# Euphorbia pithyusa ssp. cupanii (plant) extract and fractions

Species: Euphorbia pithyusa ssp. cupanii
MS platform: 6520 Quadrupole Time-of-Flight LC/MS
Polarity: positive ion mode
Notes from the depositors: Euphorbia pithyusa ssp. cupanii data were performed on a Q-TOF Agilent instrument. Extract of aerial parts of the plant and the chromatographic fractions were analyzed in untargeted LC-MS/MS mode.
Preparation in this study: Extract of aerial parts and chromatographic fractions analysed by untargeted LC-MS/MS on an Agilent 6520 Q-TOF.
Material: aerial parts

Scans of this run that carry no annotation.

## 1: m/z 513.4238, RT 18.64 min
strong (>30%): 69.080 81.079 107.096 119.096 121.112 125.105 131.096 157.110 199.159 201.176 331.273
medium (5-30%): 59.058 91.066 105.044 105.079 109.112 111.091 119.106 135.092 143.098 156.106 161.105 161.147 164.129 171.128 177.143 203.154 319.257

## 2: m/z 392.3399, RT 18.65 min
strong (>30%): 82.036 325.037
medium (5-30%): 82.058 226.202 246.997 299.747 299.758 325.049 325.075
weak (<5%): 247.020

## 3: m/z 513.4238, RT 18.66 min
strong (>30%): 55.064 59.060 67.066 79.065 107.099 109.117 133.116 137.110 149.149 183.132 189.181 199.168 205.181 239.200 251.201 313.280
medium (5-30%): 69.081 95.097 99.093 123.093 133.124 149.161 169.120 175.132 175.171 177.144 257.210 257.221

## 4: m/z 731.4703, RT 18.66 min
strong (>30%): 211.078 233.169 293.158 317.198 337.221 361.227 361.241 417.286 445.279 459.263 463.295 475.289 475.307 487.299 487.318 497.345 503.330 515.320 527.303 537.351 537.375 559.316 567.359 573.371 599.345 685.419
medium (5-30%): 317.214 529.343

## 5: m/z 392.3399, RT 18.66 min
strong (>30%): 81.029 94.040 95.048 95.055
medium (5-30%): 94.062 94.115 95.067 95.075 127.100 192.948 192.960 258.176 258.187 258.197 322.395 376.270 376.284

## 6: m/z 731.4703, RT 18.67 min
strong (>30%): 137.036 159.135 202.154 223.146 387.238 461.281 475.292 487.295 541.349 573.376
medium (5-30%): 253.125 267.139 343.214 348.216 375.194 377.259 391.238 393.244 445.247 477.318 485.318 485.345 487.316 541.376 555.360 568.351 573.398 680.240

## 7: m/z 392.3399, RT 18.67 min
strong (>30%): 81.031 94.040
medium (5-30%): 60.030 60.039 67.014 67.021 81.056 82.976 94.051 94.060 262.973
weak (<5%): 60.044 67.029 67.037 68.042 68.052 81.063 81.071 81.085 94.075 94.083 94.091 94.100 262.985

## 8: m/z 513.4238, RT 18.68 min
strong (>30%): 69.081 93.083 105.085 105.093 107.098 121.115 123.095 133.118 175.129 175.138 187.129 189.185 190.154 199.167 203.197 208.143 208.155 215.162 225.185 225.200 231.195
medium (5-30%): 67.066 105.104 135.093 187.141 189.198 225.216 376.259

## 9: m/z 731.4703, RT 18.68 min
strong (>30%): 109.111 138.038 153.060 235.140 247.142 317.147 333.213 377.266 389.201 443.282 463.276 475.276 485.259 487.272 487.355 517.329 599.360 637.373
medium (5-30%): 175.119 335.154 335.195 458.311 501.290 541.276 542.320 561.368 601.384 651.385

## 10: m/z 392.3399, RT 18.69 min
strong (>30%): 81.027 94.035 94.045 179.858
medium (5-30%): 81.050 94.063 94.078 96.907 96.917 136.082 141.176 179.875 239.068 239.078 239.089 262.813 339.828 340.999
weak (<5%): 81.059 81.079 94.094 96.939 136.091 179.885

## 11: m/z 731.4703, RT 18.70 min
strong (>30%): 123.021 134.085 138.043 151.052 185.149 185.159 220.166 263.149 267.135 321.195 333.231 335.170 335.181 447.304 461.276 461.298 487.299 501.312 527.329 559.322 559.358 581.415 582.313 593.382 651.414 685.463 685.486 686.424

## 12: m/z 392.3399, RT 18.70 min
strong (>30%): 81.031 94.041
medium (5-30%): 81.049 81.055 81.085 81.104 266.324 364.007
weak (<5%): 81.065 198.818 354.308

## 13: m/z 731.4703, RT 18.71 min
strong (>30%): 121.112 134.116 135.089 159.088 247.107 253.114 307.165 315.205 333.213 333.228 447.249 461.254 471.280 487.274
medium (5-30%): 70.045 138.039 333.267 351.224 353.173 365.200 374.229 483.316 515.312 531.298 573.353 613.380 640.359 697.436

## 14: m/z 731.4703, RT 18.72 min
strong (>30%): 105.082 209.131 223.150 267.141 281.159 293.158 303.177 303.195 332.215 403.268 403.286 417.217 428.349 431.265 483.333 501.315 515.320 569.341 613.396 613.411 629.432
medium (5-30%): 109.041 303.210 335.187 349.183 445.280 541.319 583.398

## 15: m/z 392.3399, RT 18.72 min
strong (>30%): 94.038
medium (5-30%): 94.048 94.055 94.065 117.983 158.856 162.980 313.677 353.120 363.872
weak (<5%): 94.071 94.081 158.865 158.879 162.989 303.883 313.696 363.912

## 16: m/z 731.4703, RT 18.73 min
strong (>30%): 71.026 95.023 95.032 153.069 159.133 175.131 180.133 195.120 209.136 223.150 345.225 351.204 407.266 418.896 421.244 447.264 447.292 469.286 485.316 487.331 497.361 503.286 517.344 523.332 559.346 567.366 611.391 651.421

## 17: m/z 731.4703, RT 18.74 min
strong (>30%): 81.079 122.043 125.032 195.117 205.092 207.110 223.142 223.158 241.152 247.139 281.144 281.182 293.147 295.159 333.211 363.186 391.224 445.267 486.299 486.337 487.274 525.327 541.309 567.372 613.370 623.385 651.388 651.416

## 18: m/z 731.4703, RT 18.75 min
strong (>30%): 79.067 79.075 194.111 211.078 277.162 279.139 331.208 335.178 361.191 380.250 415.233 417.284 445.284 461.279 487.299 489.313 545.395 569.380 611.380 613.408 621.369
medium (5-30%): 122.088 261.177 457.285 527.324 579.357 599.384 651.411

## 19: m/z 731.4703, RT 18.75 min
strong (>30%): 119.061 138.045 170.125 221.137 233.135 233.148 240.118 263.152 277.164 303.215 309.197 335.175 349.258 349.270 417.214 433.282 447.267 449.217 461.284 463.292 467.298 477.312 477.325 487.298 576.350 582.336 613.397 651.423

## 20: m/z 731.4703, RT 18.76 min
strong (>30%): 223.139 259.143 322.190 333.215 405.229 477.291 487.278 501.294 527.310 581.315 581.350 587.326 589.342 611.367
medium (5-30%): 107.097 133.072 207.108 279.132 331.196 351.196 357.182 371.230 475.274 483.280 517.327 537.326 571.320 599.367

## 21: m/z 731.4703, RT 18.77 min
strong (>30%): 93.083 153.072 171.120 211.074 233.135 263.152 287.183 375.206 387.238 403.235 423.259 423.273 459.298 485.315 485.334 489.318 515.364 527.320 541.316 543.327 567.368 571.354 609.373 611.383 645.393
medium (5-30%): 471.304 487.304 582.335

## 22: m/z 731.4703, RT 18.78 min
strong (>30%): 118.051 149.149 149.161 209.138 225.093 268.153 295.176 303.179 303.196 317.195 324.216 335.169 343.216 349.187 351.205 443.302 457.324 461.277 473.279 473.293 525.348 525.373 527.332 539.371 566.381 667.459 667.477 697.437

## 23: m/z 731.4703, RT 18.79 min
strong (>30%): 79.029 153.069 209.058 237.132 263.150 290.175 333.194 333.232 351.207 373.231 431.262 445.283 457.281 461.280 461.294 491.331 498.320 499.331 523.334 527.326 533.335 557.377 567.366 655.414
medium (5-30%): 223.149 331.212 541.357 595.395

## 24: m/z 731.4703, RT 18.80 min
strong (>30%): 97.110 137.031 308.167 331.196 334.217 352.187 375.256 417.265 441.272 447.243 485.295 487.273 527.307 567.336
medium (5-30%): 67.062 79.024 135.125 137.038 159.084 235.142 253.116 383.210 389.236 435.243 443.234 487.299 503.295 581.305

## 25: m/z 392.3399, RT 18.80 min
strong (>30%): 81.027 152.123 244.752 262.187 317.284
medium (5-30%): 81.039 152.144 179.915 210.754 244.765 262.209 317.318
weak (<5%): 156.056 179.927 210.771 317.333

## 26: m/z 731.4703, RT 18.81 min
strong (>30%): 57.043 66.020 79.067 79.904 107.100 109.076 109.116 109.125 140.061 261.168 267.141 303.181 307.176 315.217 335.174 351.201 363.205 389.264 402.228 405.249 515.326 527.326 539.364 567.356 567.368 593.420 595.390 611.394

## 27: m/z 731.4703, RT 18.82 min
strong (>30%): 79.027 121.116 121.126 247.148 294.148 299.221 303.180 337.221 347.208 365.218 365.256 379.237 405.251 407.263 447.262 459.258 471.301 475.296 487.293 499.333 501.314 527.333 527.359 528.334 573.369 609.378 697.465
medium (5-30%): 501.298

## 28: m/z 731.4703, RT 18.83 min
strong (>30%): 79.028 121.116 125.034 207.116 207.132 229.167 239.148 254.208 263.149 295.178 303.180 315.217 334.234 335.169 349.190 431.266 447.262 457.319 527.356 573.373 611.420 639.382
medium (5-30%): 125.041 446.295 495.372 501.312 527.326 611.383

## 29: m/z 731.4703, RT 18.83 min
strong (>30%): 153.068 155.051 211.077 223.156 267.143 293.157 307.176 403.275 459.260 463.289 487.296 487.319 499.332 501.315 501.348 503.321 515.360 527.328 527.367 541.344 543.359 645.398 651.418
medium (5-30%): 138.043 319.175 447.265 529.310 645.413

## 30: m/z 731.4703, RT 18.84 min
strong (>30%): 85.074 95.020 247.140 248.145 263.140 271.174 271.187 391.218 515.306 527.303 567.340 569.318 605.308
medium (5-30%): 76.109 85.093 269.187 449.265 460.253 475.272 487.283 501.293 517.326 527.329 528.322 627.347 651.398 651.414 685.407

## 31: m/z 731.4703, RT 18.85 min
strong (>30%): 69.046 79.067 83.097 93.083 121.114 157.117 233.135 305.156 323.208 379.195 404.282 407.231 434.061 443.300 461.280 462.288 462.307 475.297 497.314 497.359 501.309 567.357 587.376 587.393 627.375 643.388 651.423 655.382

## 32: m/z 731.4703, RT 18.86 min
strong (>30%): 271.217 281.147 319.124 333.208 401.235 433.222 487.274 487.298 517.321 527.306 569.352 613.374 613.396 690.446
medium (5-30%): 138.036 221.120 248.148 263.134 271.249 319.134 337.170 339.183 473.288 489.284 567.330 611.365 643.347 690.464

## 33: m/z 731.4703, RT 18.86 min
strong (>30%): 57.044 67.066 79.028 122.084 133.077 291.221 305.157 323.175 329.200 329.212 333.191 347.215 351.201 389.220 389.258 409.229 415.235 415.253 475.295 483.337 485.322 487.285 500.346 527.323 553.342 555.361 573.375 609.420

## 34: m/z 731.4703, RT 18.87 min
strong (>30%): 139.052 147.132 267.139 315.220 331.217 363.199 403.278 403.353 417.253 421.284 435.264 435.293 487.288 489.307 527.325 527.337 553.341 559.355 569.369 571.396 597.363 611.394 613.404 651.436 651.471 679.441
medium (5-30%): 387.238 487.313

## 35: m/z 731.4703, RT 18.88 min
strong (>30%): 139.127 153.069 211.075 247.152 253.124 317.195 331.218 335.172 335.193 363.202 387.241 388.252 406.261 487.296 503.332 527.329 527.351 553.382 591.347 627.396 651.425
medium (5-30%): 189.106 235.164 293.163 415.272 457.281 625.354 643.382

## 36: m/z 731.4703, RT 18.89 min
strong (>30%): 138.036 155.118 319.166 447.248 487.275 533.319 539.342 571.364 611.364 653.406
medium (5-30%): 138.048 229.171 331.202 447.269 470.311 499.273 515.827 527.311 537.366 557.358 565.363 569.356 571.380 585.348 599.328 651.395 685.399 697.440

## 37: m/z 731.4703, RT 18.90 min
strong (>30%): 79.067 95.098 96.069 195.082 211.078 279.144 279.159 295.175 295.187 307.180 333.196 375.204 403.236 445.280 457.286 475.271 483.344 515.360 559.317 559.362 559.379 610.414 667.392
medium (5-30%): 328.837 421.069 483.366 541.300 581.374

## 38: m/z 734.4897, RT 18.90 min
strong (>30%): 100.098 138.045 140.057 207.121 208.126 209.133 248.155 276.147 276.160 280.184 303.177 447.298 502.321 542.349 542.373
medium (5-30%): 100.105 140.070 280.194 304.183 306.261 318.245 335.178 347.212 473.312 503.882 542.391 606.367 612.390

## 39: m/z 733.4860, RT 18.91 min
strong (>30%): 109.113 179.109 223.143 239.097 239.134 261.118 263.137 315.158 317.218 335.155 335.227 391.251 419.217 434.269 435.238 445.298 446.273 463.279 487.273 499.313 502.378 529.324 541.322 541.345 543.298 561.342 583.362 681.443

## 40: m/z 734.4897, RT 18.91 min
strong (>30%): 55.064 55.071 109.072 139.040 167.076 193.099 195.107 195.120 261.157 263.138 319.223 332.202 336.153 346.176 347.193 366.203 391.224 463.271 463.293 474.257 487.273 529.297 583.412 588.363 596.380 671.414 682.438 682.460

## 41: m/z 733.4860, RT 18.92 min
strong (>30%): 79.029 121.115 138.042 225.093 264.115 391.234 391.276 433.281 463.292 487.295 541.341 583.339 599.351 611.384
medium (5-30%): 118.051 223.111 259.151 261.165 279.180 333.193 333.229 459.297 487.319 504.333 557.376 561.331 575.386 613.405

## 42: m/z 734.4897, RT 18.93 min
strong (>30%): 80.032 117.044 223.153 242.168 264.149 273.170 295.176 309.190 317.232 336.246 378.265 391.269 502.396 528.335 542.348 544.328 576.377 577.104
medium (5-30%): 139.055 263.148 280.145 336.213 376.209 406.262 448.265 488.297 559.322 561.324

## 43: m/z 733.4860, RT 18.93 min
strong (>30%): 66.016 97.110 138.072 155.116 162.111 195.109 198.061 205.094 207.110 209.126 261.154 319.166 335.152 363.221 375.224 391.257 419.252 432.275 433.229 464.277 475.271 487.276 489.255 541.317 557.345 599.323 611.355 611.397

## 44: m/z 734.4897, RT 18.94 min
strong (>30%): 138.039 138.047 162.113 162.122 240.175 256.176 275.133 279.169 297.225 297.240 311.156 315.168 318.223 324.197 331.203 389.241 403.254 447.272 464.284 474.302 501.294 541.318 542.314 560.304 571.328 576.370 612.367 671.377

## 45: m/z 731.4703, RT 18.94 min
strong (>30%): 132.063 139.048 209.098 281.141 331.203 333.211 375.228 375.240 459.276 461.258 487.270 497.304 515.313 537.357 555.331 561.351 571.370 571.385 653.410
medium (5-30%): 157.060 362.214 498.346 503.304 515.328 595.361 599.366 639.363 651.412

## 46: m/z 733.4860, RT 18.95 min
strong (>30%): 67.062 79.024 93.042 106.050 121.109 139.046 206.106 211.074 317.219 331.196 331.210 337.207 391.253 403.218 418.275 445.264 447.243 475.275 487.273 541.318 557.356 571.329 611.365 611.399
medium (5-30%): 202.138 207.108 391.213 403.257

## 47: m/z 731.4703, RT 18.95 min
strong (>30%): 95.094 138.039 223.140 319.158 349.209 375.187 375.207 387.223 415.214 423.242 458.303 501.292 503.300 527.307 573.353 611.361 627.387 697.430
medium (5-30%): 95.100 223.153 361.214 363.186 433.252 541.273 541.354 565.371 685.391 685.410

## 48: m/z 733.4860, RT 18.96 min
strong (>30%): 79.027 139.052 209.133 263.146 331.214 445.280 487.296 541.349 575.384 581.339
medium (5-30%): 71.061 93.044 129.069 247.148 317.236 357.191 379.269 391.274 403.239 433.281 447.258 469.332 501.318 503.317 515.329 543.325 559.357 583.398

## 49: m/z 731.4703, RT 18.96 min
strong (>30%): 95.100 97.115 109.115 121.040 153.145 225.093 254.135 266.100 273.210 322.198 373.222 377.224 387.244 389.213 457.273 485.319 487.324 497.358 513.345 555.350 561.365 581.338 627.416 627.434 639.382 639.417 651.424 651.445

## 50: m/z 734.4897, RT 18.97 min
strong (>30%): 139.054 192.128 207.116 217.161 263.146 303.178 389.217 458.283 463.292 487.298 488.295 490.315 524.333
medium (5-30%): 55.065 192.137 207.133 217.188 221.173 223.154 239.185 249.154 306.167 311.168 329.196 434.279 551.210 576.394 604.387

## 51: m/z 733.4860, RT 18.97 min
strong (>30%): 79.024 139.047 225.084 263.134 335.157 335.222 487.275
medium (5-30%): 81.078 159.126 195.109 223.139 235.144 277.152 295.159 303.169 319.163 323.157 407.246 445.254 447.274 463.271 501.295 541.312 573.378 575.359 599.326 599.358 611.400
